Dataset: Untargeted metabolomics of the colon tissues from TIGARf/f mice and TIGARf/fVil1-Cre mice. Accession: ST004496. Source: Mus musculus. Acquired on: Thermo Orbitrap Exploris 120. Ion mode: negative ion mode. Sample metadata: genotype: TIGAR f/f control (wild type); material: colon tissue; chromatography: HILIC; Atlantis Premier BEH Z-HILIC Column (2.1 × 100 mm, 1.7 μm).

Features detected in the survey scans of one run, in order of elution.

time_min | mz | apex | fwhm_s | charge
5.28 | 396.0601 | 7.5e5 | 4 | -
5.28 | 541.1173 | 5.5e5 | 4 | -
5.28 | 388.0644 | 5.0e5 | 4 | -
5.28 | 556.0838 | 4.4e5 | 3 | -
5.28 | 129.0324 | 4.1e5 | 3 | -
5.28 | 662.6035 | 3.7e5 | 2 | -
5.29 | 103.0594 | 2.5e6 | 3 | -
5.29 | 246.9918 | 2.4e6 | 4 | 1
5.29 | 200.0564 | 1.7e6 | 5 | -
5.29 | 687.1069 | 1.1e6 | 2 | -
5.29 | 253.0501 | 6.9e5 | 4 | -
5.29 | 331.0550 | 5.0e5 | 3 | -
5.29 | 578.1243 | 4.0e5 | 2 | -
5.29 | 172.0616 | 3.4e5 | 2 | -
5.29 | 432.5762 | 3.6e6 | 5 | 1
5.29 | 168.0278 | 2.2e6 | 4 | -
5.29 | 433.0778 | 8.6e5 | 5 | 2
5.29 | 283.0417 | 3.8e5 | 2 | -
5.30 | 403.5552 | 3.2e6 | 4 | -
5.30 | 936.1471 | 1.7e6 | 3 | 1
5.30 | 673.0912 | 5.3e5 | 3 | -
5.30 | 867.1629 | 5.1e5 | 4 | -
5.30 | 100.0404 | 3.7e5 | 5 | -
5.30 | 103.0037 | 9.1e5 | 10 | -
5.30 | 119.0350 | 5.7e5 | 5 | -
5.30 | 817.1214 | 4.7e5 | 2 | -
5.30 | 83.0138 | 4.5e5 | 5 | -
5.30 | 458.0469 | 4.0e5 | 3 | -
5.31 | 218.0670 | 3.5e6 | 4 | 1
5.31 | 183.9707 | 1.7e6 | 4 | -
5.31 | 204.0514 | 8.2e5 | 4 | -
5.31 | 795.1388 | 7.9e5 | 3 | -
5.31 | 353.0040 | 5.6e5 | 3 | -
5.31 | 337.0631 | 5.5e5 | 3 | -
5.31 | 272.7321 | 4.8e5 | 3 | -
5.31 | 75.0088 | 3.6e6 | 1 | -
5.31 | 442.0728 | 1.9e6 | 2 | -
5.31 | 134.0473 | 1.0e6 | 11 | -
5.31 | 316.0145 | 4.9e5 | 6 | -
5.31 | 606.9188 | 4.5e5 | 3 | -
5.31 | 273.3426 | 3.9e5 | 4 | -
5.31 | 735.1769 | 3.9e5 | 3 | -
5.32 | 301.0654 | 3.4e6 | 2 | 1
5.32 | 214.0721 | 1.6e6 | 4 | -
5.32 | 808.1184 | 1.6e6 | 4 | 1
5.32 | 306.0289 | 1.5e6 | 4 | -
5.32 | 241.0119 | 1.2e6 | 3 | -
5.32 | 958.1284 | 8.8e5 | 2 | -
5.32 | 404.0568 | 6.9e5 | 5 | -
5.32 | 244.0285 | 6.2e5 | 2 | -
5.32 | 98.0248 | 4.7e5 | 7 | -
5.32 | 323.0473 | 4.2e5 | 3 | -
5.32 | 273.3452 | 3.7e5 | 4 | -
5.32 | 96.9696 | 1.5e6 | 4 | -
5.32 | 262.0392 | 1.3e6 | 4 | -
5.32 | 173.0092 | 9.8e5 | 4 | -
5.32 | 175.0248 | 6.7e5 | 8 | -
5.32 | 678.8207 | 6.5e5 | 2 | -
5.32 | 110.9839 | 5.9e5 | 3 | -
5.32 | 464.0550 | 5.5e5 | 2 | -
5.32 | 209.0304 | 4.1e5 | 2 | -
5.32 | 156.9364 | 4.1e5 | 3 | -
5.32 | 280.0131 | 3.6e5 | 5 | -
5.32 | 196.9761 | 3.5e5 | 6 | -
5.32 | 569.0653 | 3.1e6 | 2 | 1
5.32 | 201.0710 | 2.1e6 | 4 | -
5.32 | 220.9761 | 9.5e5 | 2 | -
5.32 | 72.0091 | 7.2e5 | 3 | -
5.32 | 70.0298 | 3.4e5 | 3 | -
5.32 | 138.9803 | 3.4e5 | 2 | -
5.33 | 351.0147 | 6.2e5 | 3 | -
5.33 | 370.9683 | 4.0e5 | 4 | -
5.33 | 428.0572 | 3.6e6 | 2 | 1
5.33 | 585.0394 | 7.4e5 | 2 | -
5.33 | 865.0923 | 6.9e5 | 2 | -
5.33 | 724.0849 | 6.5e5 | 2 | -
5.34 | 269.0878 | 1.0e6 | 1 | -
5.34 | 444.0311 | 7.0e5 | 2 | -
5.34 | 450.0392 | 6.6e5 | 2 | -
5.34 | 207.0147 | 6.5e5 | 2 | -
5.34 | 597.0739 | 6.4e5 | 2 | -
5.34 | 321.9854 | 6.0e5 | 2 | -
5.34 | 320.9874 | 3.5e5 | 2 | -
5.34 | 193.0354 | 3.5e6 | 4 | -
5.34 | 105.0194 | 2.0e6 | 3 | -
5.34 | 362.0407 | 1.9e6 | 2 | 1
5.34 | 89.0437 | 1.4e6 | 1 | -
5.34 | 272.0446 | 6.1e5 | 4 | -
5.34 | 365.0179 | 5.3e5 | 3 | -
5.34 | 189.0212 | 5.1e5 | 2 | -
5.34 | 345.0268 | 4.1e5 | 3 | -
5.34 | 73.0295 | 3.7e5 | 7 | -
5.34 | 248.9690 | 3.6e5 | 2 | -
5.35 | 241.0024 | 2.3e6 | 6 | -
5.35 | 133.0143 | 2.3e6 | 16 | 1
5.35 | 163.0248 | 1.7e6 | 3 | -
5.35 | 100.9336 | 1.1e6 | 7 | -
5.35 | 143.9759 | 7.9e5 | 2 | -
5.35 | 125.9653 | 7.6e5 | 2 | -
5.35 | 72.9931 | 7.4e5 | 4 | -
